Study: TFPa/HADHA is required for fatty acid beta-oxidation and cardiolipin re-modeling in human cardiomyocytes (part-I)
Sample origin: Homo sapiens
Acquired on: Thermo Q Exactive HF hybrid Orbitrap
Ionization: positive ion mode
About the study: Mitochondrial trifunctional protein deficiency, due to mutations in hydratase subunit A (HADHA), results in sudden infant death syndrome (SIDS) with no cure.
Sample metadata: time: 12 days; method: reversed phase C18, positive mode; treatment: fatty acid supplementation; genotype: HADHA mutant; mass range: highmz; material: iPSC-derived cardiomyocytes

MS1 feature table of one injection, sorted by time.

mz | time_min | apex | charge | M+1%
1956.920 | 6.26 | 8.7e4 | 1 | 72
1559.082 | 6.26 | 7.6e4 | - | -
1553.637 | 6.26 | 7.5e4 | - | -
1364.881 | 6.26 | 5.4e4 | - | -
1551.613 | 6.26 | 4.5e4 | - | -
1556.142 | 6.27 | 4.2e5 | - | -
1620.234 | 6.27 | 2.4e5 | 1 | 106
1963.435 | 6.27 | 8.3e4 | - | -
1960.424 | 6.27 | 7.1e4 | 1 | 109
1965.917 | 6.27 | 6.7e4 | 1 | 93
1970.424 | 6.27 | 6.0e4 | 1 | 82
1554.621 | 6.27 | 5.6e4 | 1 | 140
1213.764 | 6.27 | 4.9e4 | 1 | 60
1987.935 | 6.27 | 4.8e4 | 1 | 87
1365.863 | 6.27 | 4.7e4 | - | -
1635.215 | 6.27 | 4.1e4 | - | -
1567.154 | 6.27 | 1.2e5 | - | -
1559.630 | 6.27 | 9.7e4 | 1 | 70
1950.426 | 6.27 | 8.2e4 | 1 | 103
1567.627 | 6.27 | 6.9e4 | - | -
1965.441 | 6.27 | 6.8e4 | - | -
1612.120 | 6.27 | 6.5e4 | 1 | 83
1961.930 | 6.27 | 6.5e4 | 1 | 98
1563.628 | 6.27 | 6.3e4 | - | -
1973.930 | 6.27 | 5.6e4 | 1 | 89
1569.653 | 6.27 | 5.3e4 | - | -
1576.635 | 6.27 | 5.3e4 | - | -
1981.925 | 6.27 | 4.7e4 | - | -
1986.448 | 6.27 | 4.1e4 | - | -
1602.182 | 6.28 | 2.1e5 | 1 | 93
1570.106 | 6.28 | 2.0e5 | 1 | 104
1207.997 | 6.28 | 1.8e5 | 1 | 85
1207.055 | 6.28 | 1.2e5 | 1 | 75
1604.228 | 6.28 | 1.2e5 | 1 | 113
1612.254 | 6.28 | 1.1e5 | - | -
1642.212 | 6.28 | 8.7e4 | 1 | 103
1545.197 | 6.28 | 8.4e4 | - | -
1579.114 | 6.28 | 8.1e4 | 1 | 81
1586.090 | 6.28 | 6.3e4 | 1 | 82
1385.865 | 6.28 | 2.0e5 | 1 | 76
